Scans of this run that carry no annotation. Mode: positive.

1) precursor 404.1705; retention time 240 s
151.0754 = 17
161.0959 = 3
169.0469 = 3
179.0338 = 5
189.0907 = 10
190.0933 = 3
217.0854 = 4
283.0959 = 7
311.0908 = 5
313.1068 = 3
315.1214 = 4
326.0776 = 8
331.1173 = 3
341.1017 = 100
342.1039 = 13
359.1116 = 5

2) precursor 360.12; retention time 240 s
151.0752 = 33
152.0786 = 6
161.0594 = 4
165.0545 = 5
179.0337 = 16
179.0696 = 3
180.0364 = 3
225.0906 = 2
240.0780 = 3
253.0846 = 4
255.1007 = 5
268.0721 = 5
282.0871 = 4
283.0959 = 29
284.0995 = 12
296.0685 = 4
297.0715 = 2
298.0830 = 6
299.0865 = 3
300.0979 = 2
308.0677 = 2
310.0821 = 3
311.0906 = 14
312.0941 = 6
313.1064 = 12
314.1101 = 5
326.0780 = 36
327.0814 = 17
328.0732 = 3
341.1016 = 100
342.1049 = 57
343.1050 = 7
346.0833 = 2

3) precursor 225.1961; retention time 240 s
55.0549 = 2
61.0403 = 10
83.0859 = 13
100.1123 = 89
101.1156 = 4
143.1177 = 19
225.1959 = 100

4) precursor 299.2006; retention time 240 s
67.0548 = 7
81.0702 = 38
83.0859 = 15
93.0703 = 7
95.0861 = 34
109.1015 = 22
121.1012 = 6
139.1115 = 15
145.0646 = 6
147.0802 = 99
159.0802 = 32
161.0958 = 45
171.0808 = 14
173.0958 = 61
175.1118 = 18
185.0961 = 45
187.1115 = 45
197.0956 = 69
198.1007 = 8
199.1116 = 67
200.1151 = 13
201.1277 = 17
211.1114 = 99
212.1156 = 14
213.1271 = 32
225.1272 = 53
226.1336 = 7
238.1348 = 8
239.1427 = 80
240.1486 = 8
241.1583 = 54
253.1590 = 7
266.1670 = 7
267.1732 = 29
281.1897 = 89
299.2000 = 100

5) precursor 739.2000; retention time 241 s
381.0941 = 100
382.0975 = 10

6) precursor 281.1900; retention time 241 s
55.0548 = 8
67.0547 = 2
69.0704 = 3
81.0703 = 11
83.0858 = 8
95.0858 = 37
107.0856 = 7
109.1013 = 13
147.0805 = 3
159.0803 = 7
161.0959 = 3
169.1011 = 3
171.0807 = 2
173.0958 = 18
183.0803 = 2
183.1166 = 6
185.0960 = 15
187.1114 = 49
197.0960 = 18
197.1324 = 7
199.1116 = 25
201.1273 = 6
211.1113 = 42
212.1162 = 7
213.1272 = 8
225.1271 = 49
226.1321 = 9
234.9522 = 2
238.1351 = 3
239.1426 = 32
240.1479 = 3
252.1500 = 6
253.1589 = 9
253.1944 = 7
266.1662 = 8
281.1896 = 100

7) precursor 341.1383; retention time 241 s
64.0454 = 10
64.0492 = 6
107.0491 = 2
114.0916 = 5
121.0650 = 2
123.0441 = 7
131.0489 = 5
133.0646 = 11
134.0360 = 9
135.0439 = 100
136.0512 = 7
137.0596 = 3
149.0598 = 30
157.0647 = 5
161.0592 = 9
163.0755 = 2
171.0803 = 2
173.0594 = 17
174.0658 = 5
187.0751 = 11
197.0591 = 2
204.0782 = 4
229.0854 = 2
253.0857 = 2
255.1011 = 4
283.0957 = 15
298.0838 = 8
313.1069 = 5
326.0774 = 21
326.1144 = 9
341.1378 = 60

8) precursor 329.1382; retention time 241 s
59.0497 = 2
223.0747 = 3
223.1115 = 4
229.0857 = 100
230.0892 = 10
241.0856 = 3
251.1063 = 16
265.1216 = 9
269.1169 = 11
283.1337 = 3
293.1170 = 8

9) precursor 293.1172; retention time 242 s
64.0385 = 20
79.0547 = 3
81.0703 = 3
91.0546 = 3
95.0494 = 3
95.0857 = 2
105.0700 = 12
107.0493 = 8
121.0647 = 16
131.0490 = 56
133.0647 = 100
134.0685 = 3
135.0440 = 12
145.0645 = 6
149.0595 = 22
161.0594 = 88
162.0629 = 3
173.0592 = 6
185.0598 = 6
186.0673 = 7
235.1113 = 10
245.0944 = 2
263.1065 = 11
293.1161 = 17

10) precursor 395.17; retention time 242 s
98.0967 = 100
182.1537 = 16
311.1168 = 53
312.1189 = 5

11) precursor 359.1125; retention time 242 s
151.0752 = 38
161.0600 = 4
163.0747 = 2
165.0546 = 8
165.0913 = 5
179.0339 = 11
201.1271 = 6
229.1226 = 2
239.1066 = 2
241.1221 = 2
253.0854 = 2
255.1011 = 6
283.0958 = 26
298.0825 = 7
311.0906 = 15
313.1054 = 11
326.0780 = 30
327.0822 = 6
341.1015 = 100
342.1048 = 15

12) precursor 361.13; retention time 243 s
114.0915 = 3
201.1268 = 6
316.0577 = 3
317.1010 = 2
331.0806 = 100
332.0841 = 12
342.1051 = 4
346.1043 = 20
347.1075 = 2
361.1276 = 42

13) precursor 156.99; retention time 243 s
53.9397 = 5
72.9376 = 5
74.9380 = 29
78.9974 = 11
92.9484 = 11
97.0078 = 25
102.0916 = 4
106.9921 = 55
110.0715 = 4
113.9638 = 4
114.9656 = 4
115.9641 = 100
125.0025 = 85
126.9553 = 7
133.9503 = 3
133.9745 = 22
142.0774 = 3

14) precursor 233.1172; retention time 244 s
81.0702 = 4
91.0544 = 4
95.0858 = 5
105.0701 = 6
117.0701 = 7
119.0856 = 2
131.0855 = 4
143.0853 = 8
145.1010 = 46
146.1040 = 5
149.0594 = 2
155.0856 = 11
158.0722 = 24
159.1168 = 9
173.0958 = 100
173.1322 = 4
174.0990 = 9
175.1111 = 2
183.0914 = 6
186.0672 = 7
187.1121 = 3
187.1474 = 7
189.0911 = 3
201.0908 = 55
202.0945 = 6
215.1428 = 4
218.0934 = 4
233.1167 = 8

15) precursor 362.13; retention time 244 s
316.0569 = 3
317.1017 = 2
318.1046 = 2
331.0806 = 100
332.0839 = 40
333.0872 = 4
346.1036 = 17
347.1075 = 8
362.1308 = 18

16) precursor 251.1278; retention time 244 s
53.0392 = 5
59.0498 = 17
69.0704 = 29
81.0340 = 6
81.0702 = 5
83.0858 = 6
93.0702 = 6
95.0857 = 16
105.0700 = 11
107.0492 = 14
109.0285 = 50
109.1013 = 19
121.1011 = 6
123.1166 = 6
125.1326 = 26
127.0389 = 52
131.0856 = 6
145.0644 = 5
145.1008 = 23
147.1167 = 9
158.0726 = 10
161.0593 = 8
167.0701 = 100
168.0732 = 9
173.0958 = 54
175.0748 = 16
177.0909 = 6
178.0619 = 16
181.0855 = 5
192.0776 = 23
193.0848 = 6
201.0908 = 49
207.1010 = 6
233.1170 = 6
233.1535 = 6
251.1269 = 14

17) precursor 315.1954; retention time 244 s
62.0124 = 3
71.0859 = 4
83.0617 = 4
95.0858 = 8
99.0808 = 7
121.0647 = 5
145.1016 = 4
147.0803 = 8
159.0801 = 15
161.0960 = 5
173.0958 = 21
185.0951 = 4
187.1111 = 6
189.0900 = 3
197.0957 = 16
199.1117 = 18
201.1271 = 4
209.0975 = 4
211.1114 = 100
212.1167 = 5
213.1273 = 26
214.1291 = 3
223.1109 = 22
224.1161 = 7
225.1262 = 5
227.1077 = 6
237.1268 = 22
239.1428 = 22
263.1440 = 5
264.1503 = 7
267.1739 = 5
279.1743 = 31
297.1849 = 13
315.1953 = 42

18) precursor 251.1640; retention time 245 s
57.0704 = 6
59.0497 = 16
69.0704 = 38
81.0339 = 7
81.0701 = 7
83.0859 = 6
93.0702 = 7
95.0858 = 22
99.0445 = 7
107.0494 = 16
107.0857 = 7
109.0286 = 69
109.1014 = 32
119.0858 = 5
121.1012 = 6
123.1170 = 15
125.1324 = 38
127.0390 = 77
131.0854 = 14
133.0653 = 5
133.1017 = 6
145.0648 = 5
145.1008 = 30
147.1171 = 8
161.0599 = 6
167.0700 = 100
173.0960 = 47
175.0753 = 22
177.0911 = 7
178.0623 = 9
187.1485 = 7
192.0781 = 19
201.0903 = 40
204.9292 = 6
233.1168 = 15
251.1639 = 42

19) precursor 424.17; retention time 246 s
114.0915 = 2
121.1011 = 3
133.1011 = 3
162.0550 = 2
172.0755 = 3
188.0704 = 6
204.0653 = 3
216.0649 = 10
282.1486 = 2
294.1485 = 3
312.1598 = 2
324.1595 = 7
342.1694 = 100
343.1727 = 15
424.1723 = 23

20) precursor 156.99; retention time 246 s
53.9397 = 3
72.9377 = 4
74.9380 = 28
78.9974 = 8
92.9484 = 11
97.0078 = 22
102.0915 = 3
106.9921 = 49
110.0713 = 5
113.9638 = 4
114.9653 = 4
115.9641 = 100
125.0024 = 72
126.9553 = 6
133.9504 = 3
133.9744 = 24
144.9659 = 3

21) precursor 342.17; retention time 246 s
81.0702 = 9
93.0701 = 9
95.0859 = 7
106.0652 = 23
107.0856 = 6
109.0648 = 5
109.1014 = 16
120.0444 = 20
121.1013 = 20
132.0443 = 35
133.1010 = 12
146.0601 = 8
150.0543 = 6
151.1115 = 7
158.0599 = 21
160.0754 = 12
162.0547 = 15
172.0756 = 40
174.0549 = 32
186.0547 = 8
188.0704 = 100
189.0734 = 6
190.0497 = 6
191.0338 = 11
204.0657 = 10
216.0655 = 51
240.2320 = 17
252.1015 = 8
254.1169 = 6
278.1533 = 6
280.1689 = 6
282.1485 = 16
294.1477 = 12
306.1481 = 10
324.1595 = 14
342.1694 = 47

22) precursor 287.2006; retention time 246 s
81.0703 = 3
95.0859 = 7
109.1012 = 10
123.1168 = 3
133.1011 = 7
147.0802 = 100
148.0836 = 10
149.0959 = 66
150.0989 = 4
159.0801 = 3
161.0959 = 4
163.1117 = 4
173.0958 = 4
195.0922 = 3
199.1113 = 4
287.2000 = 52

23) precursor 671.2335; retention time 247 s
57.0373 = 4
75.0446 = 4
93.0338 = 22
114.0913 = 7
125.0596 = 32
163.0389 = 32
181.0496 = 8
375.0856 = 5
451.1143 = 6
453.1151 = 38
469.1284 = 19
483.1414 = 16
487.1364 = 6
501.1534 = 35
502.1588 = 10
503.1729 = 15
511.1328 = 6
519.1637 = 18
527.1631 = 5
529.1478 = 50
539.1310 = 5
543.1671 = 4
547.1597 = 98
548.1628 = 17
557.1395 = 7
561.1760 = 100
562.1783 = 21
571.1578 = 8
575.1592 = 6
579.1881 = 49
593.2001 = 16
607.1757 = 21

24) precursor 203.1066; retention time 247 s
67.0548 = 1
69.0340 = 5
69.0702 = 1
79.0544 = 1
81.0699 = 3
84.9600 = 8
91.0543 = 1
93.0701 = 1
95.0858 = 6
97.0650 = 4
105.0699 = 5
107.0493 = 10
107.0856 = 5
109.1012 = 4
116.9520 = 1
119.0854 = 9
121.1011 = 1
123.0443 = 5
129.0695 = 3
133.1008 = 7
142.0774 = 3
147.0803 = 3
147.1165 = 13
157.1011 = 10
159.1168 = 3
160.0879 = 6
161.0594 = 3
161.0964 = 6
161.1322 = 2
174.0671 = 10
175.0753 = 8
175.1114 = 24
176.1146 = 2
185.0953 = 7
188.0829 = 20
203.1063 = 100

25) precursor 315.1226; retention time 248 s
82.0656 = 3
121.0648 = 4
135.0439 = 14
147.0801 = 2
151.0751 = 17
161.0592 = 4
229.0855 = 32
230.0884 = 2
238.0984 = 3
254.0937 = 5
267.1003 = 2
269.1166 = 14
282.0880 = 27
283.0916 = 4
297.1115 = 100
298.1148 = 12
300.0620 = 22

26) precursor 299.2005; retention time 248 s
55.0548 = 10
67.0547 = 8
69.0703 = 25
81.0702 = 10
83.0858 = 7
95.0858 = 10
97.1013 = 8
109.1011 = 10
121.0645 = 6
121.1012 = 18
123.1167 = 46
135.0805 = 20
145.0276 = 11
147.0801 = 12
159.1166 = 7
163.0750 = 100
173.0956 = 20
185.0969 = 8
187.1111 = 11
188.1164 = 5
189.0907 = 31
197.0956 = 25
199.1115 = 10
201.0905 = 10
203.1061 = 87
211.1111 = 26
213.1269 = 7
215.1065 = 39
225.1280 = 6
229.1214 = 21
239.1421 = 8
241.1579 = 6
243.1374 = 8
271.0595 = 8
281.1891 = 22
299.2000 = 61

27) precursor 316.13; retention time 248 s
121.0648 = 5
135.0439 = 16
136.0472 = 2
151.0751 = 19
152.0786 = 3
161.0595 = 6
163.0754 = 5
229.0854 = 16
230.0885 = 4
238.0981 = 3
254.0936 = 7
266.0931 = 2
267.0995 = 3
269.1167 = 15
270.1194 = 4
282.0882 = 32
283.0911 = 8
297.1116 = 100
298.1148 = 32
299.1177 = 3
300.0623 = 13
301.0655 = 5

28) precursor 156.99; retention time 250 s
53.9397 = 5
72.9375 = 5
74.9380 = 30
78.9974 = 9
92.9483 = 11
97.0078 = 24
102.0913 = 3
106.9921 = 52
110.0713 = 4
113.9636 = 4
114.9654 = 4
115.9641 = 100
125.0024 = 82
126.9553 = 6
133.9500 = 3
133.9744 = 23
144.9659 = 2

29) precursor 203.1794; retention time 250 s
55.0548 = 1
67.0547 = 5
69.0703 = 5
79.0545 = 1
81.0703 = 19
83.0858 = 2
84.9601 = 11
91.0544 = 4
93.0702 = 13
95.0858 = 50
96.0893 = 2
105.0700 = 16
107.0857 = 31
108.0888 = 1
109.1013 = 34
119.0855 = 19
121.1011 = 21
122.1049 = 1
123.1166 = 6
133.1010 = 22
135.1162 = 3
147.1165 = 42
148.1195 = 2
157.1008 = 2
159.1163 = 1
161.0960 = 1
161.1323 = 17
162.9733 = 1
175.0753 = 1
175.1111 = 4
175.1475 = 7
180.9839 = 3
185.1321 = 1
188.0832 = 2
203.1792 = 100

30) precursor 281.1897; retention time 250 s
55.0549 = 8
67.0547 = 5
69.0703 = 3
81.0702 = 13
83.0856 = 3
95.0858 = 28
107.0856 = 10
109.1012 = 10
147.0804 = 7
159.0802 = 8
161.0960 = 6
171.0802 = 5
173.0961 = 25
175.1113 = 2
184.0868 = 2
185.0957 = 15
187.1115 = 45
197.0958 = 30
197.1321 = 3
198.1019 = 5
199.1116 = 23
201.1272 = 9
210.1031 = 3
211.1115 = 50
212.1152 = 3
213.1266 = 10
225.1269 = 52
226.1331 = 10
234.9515 = 3
238.1345 = 6
239.1425 = 31
252.1494 = 6
253.1584 = 10
253.1934 = 5
266.1659 = 7
281.1895 = 100

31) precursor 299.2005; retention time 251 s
55.0548 = 12
64.0134 = 26
81.0703 = 36
95.0858 = 23
109.1014 = 18
147.0803 = 100
148.0837 = 15
159.0802 = 20
161.0959 = 38
171.0806 = 13
173.0961 = 53
175.1119 = 17
185.0959 = 45
186.0998 = 13
187.1117 = 40
188.1163 = 15
197.0959 = 63
198.0997 = 14
199.1115 = 78
200.1151 = 23
201.1272 = 15
211.1113 = 80
212.1152 = 30
213.1271 = 31
214.1324 = 13
225.1269 = 44
226.1311 = 18
239.1425 = 75
240.1460 = 28
241.1586 = 45
242.1614 = 16
253.1578 = 14
267.1732 = 30
281.1896 = 53
282.1930 = 25
299.2001 = 80

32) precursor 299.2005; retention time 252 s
55.0548 = 10
64.0491 = 18
81.0704 = 22
95.0857 = 25
107.0858 = 11
109.1011 = 13
111.0805 = 19
121.1009 = 12
135.1168 = 10
147.0802 = 84
159.0803 = 18
160.0881 = 11
161.0957 = 30
171.0801 = 13
173.0960 = 57
175.1115 = 17
185.0960 = 41
187.1116 = 43
188.1191 = 27
197.0958 = 100
199.1114 = 67
200.1180 = 12
201.1273 = 21
211.1114 = 74
212.1171 = 21
213.1272 = 50
214.1344 = 17
225.1271 = 50
239.1427 = 70
240.1470 = 10
241.1586 = 40
253.1585 = 17
267.1738 = 90
281.1893 = 49
285.1851 = 16
299.2000 = 82

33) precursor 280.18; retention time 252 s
81.0704 = 6
149.0233 = 9
193.1008 = 10
195.1166 = 45
196.1196 = 12
205.1010 = 5
206.1090 = 9
207.1162 = 8
209.0958 = 7
209.1326 = 9
211.1114 = 100
212.1147 = 25
218.1084 = 18
219.1163 = 32
220.1226 = 14
221.0965 = 26
221.1318 = 43
222.1010 = 8
222.1357 = 11
223.1114 = 80
224.1149 = 22
231.1161 = 14
232.1232 = 9
235.1126 = 8
235.1477 = 39
236.1184 = 14
236.1521 = 15
237.1264 = 43
237.1629 = 18
238.1303 = 12
246.1400 = 25
247.1439 = 9
251.1431 = 13
261.1635 = 64
262.1667 = 24
280.1770 = 13

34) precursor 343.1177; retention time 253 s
107.0857 = 2
111.1433 = 1
121.1013 = 1
145.9891 = 1
191.0338 = 1
230.1649 = 2
240.2319 = 59
241.2351 = 3
253.0859 = 2
281.0805 = 6
282.0885 = 50
283.0932 = 5
284.0697 = 1
297.0754 = 29
298.0793 = 3
299.0910 = 29
300.0942 = 2
309.0752 = 9
310.0829 = 20
311.0896 = 7
312.0972 = 2
313.0703 = 58
314.0735 = 8
316.8370 = 2
326.1749 = 2
327.0858 = 21
328.0936 = 30
329.0971 = 2
343.1172 = 100

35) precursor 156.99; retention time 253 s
53.9397 = 3
72.9376 = 4
74.9380 = 31
78.9974 = 7
92.9483 = 11
97.0078 = 21
106.9921 = 46
110.0715 = 4
113.9637 = 4
114.9660 = 3
115.9641 = 100
125.0024 = 69
126.9552 = 5
133.9499 = 2
133.9744 = 23

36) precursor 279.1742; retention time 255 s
57.0705 = 10
61.0112 = 4
91.0548 = 5
95.0859 = 4
121.0650 = 4
149.0232 = 62
193.1022 = 9
195.1163 = 45
206.1072 = 9
207.1165 = 13
209.0953 = 6
209.1322 = 5
211.1115 = 96
212.1146 = 11
218.1084 = 15
219.1168 = 31
220.1233 = 12
221.0966 = 26
221.1320 = 50
222.1363 = 5
223.1116 = 100
224.1153 = 12
231.1162 = 15
232.1246 = 6
233.1329 = 4
235.1113 = 6
235.1474 = 41
236.1192 = 16
236.1545 = 5
237.1268 = 46
237.1636 = 16
246.1402 = 29
251.1420 = 11
251.1806 = 4
261.1634 = 75
279.1748 = 43

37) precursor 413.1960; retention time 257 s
109.1013 = 2
114.0913 = 3
166.0623 = 13
173.1322 = 2
181.0856 = 24
230.0921 = 3
245.1171 = 20
307.1322 = 5
319.1320 = 3
320.1403 = 15
322.1191 = 4
323.1278 = 4
324.1338 = 3
335.1269 = 21
336.1347 = 17
337.1419 = 4
339.1581 = 23
349.1374 = 2
350.1521 = 18
351.1208 = 8
351.1581 = 13
352.1272 = 17
352.1667 = 3
353.1351 = 9
355.1526 = 10
358.1420 = 2
367.1119 = 3
367.1536 = 48
368.1596 = 8
380.9816 = 4
382.1768 = 100
383.1393 = 26
383.1829 = 16
384.1543 = 3
398.1724 = 25
399.1756 = 3

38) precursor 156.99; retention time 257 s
53.9397 = 4
72.9376 = 3
74.9380 = 29
78.9974 = 7
92.9484 = 10
97.0078 = 19
106.9921 = 41
110.0714 = 3
113.9636 = 4
114.9667 = 3
115.9641 = 100
125.0024 = 62
126.9553 = 4
133.9502 = 2
133.9744 = 20

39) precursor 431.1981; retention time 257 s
114.0914 = 16
119.0605 = 2
195.0915 = 11
220.0865 = 100
221.0900 = 10
237.1129 = 23
238.1167 = 2
313.1442 = 56
314.1470 = 8
431.1972 = 96

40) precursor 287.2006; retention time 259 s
81.0702 = 3
95.0859 = 6
109.1014 = 9
123.1167 = 3
133.1010 = 6
147.0803 = 100
148.0837 = 4
149.0960 = 59
150.0994 = 5
159.0802 = 4
161.0958 = 4
163.1116 = 5
173.0959 = 8
185.0954 = 3
199.1113 = 3
241.2352 = 10
287.2002 = 47

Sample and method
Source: Euphorbiaceae
MS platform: Q-Exactive Plus
Preparation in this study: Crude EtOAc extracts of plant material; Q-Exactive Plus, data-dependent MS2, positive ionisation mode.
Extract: ethyl acetate
Method: Q-Exactive Plus, ddMS2, positive mode
Setting: New Caledonia
Material: plant crude extract
Project: New Caledonian Euphorbiaceae part1
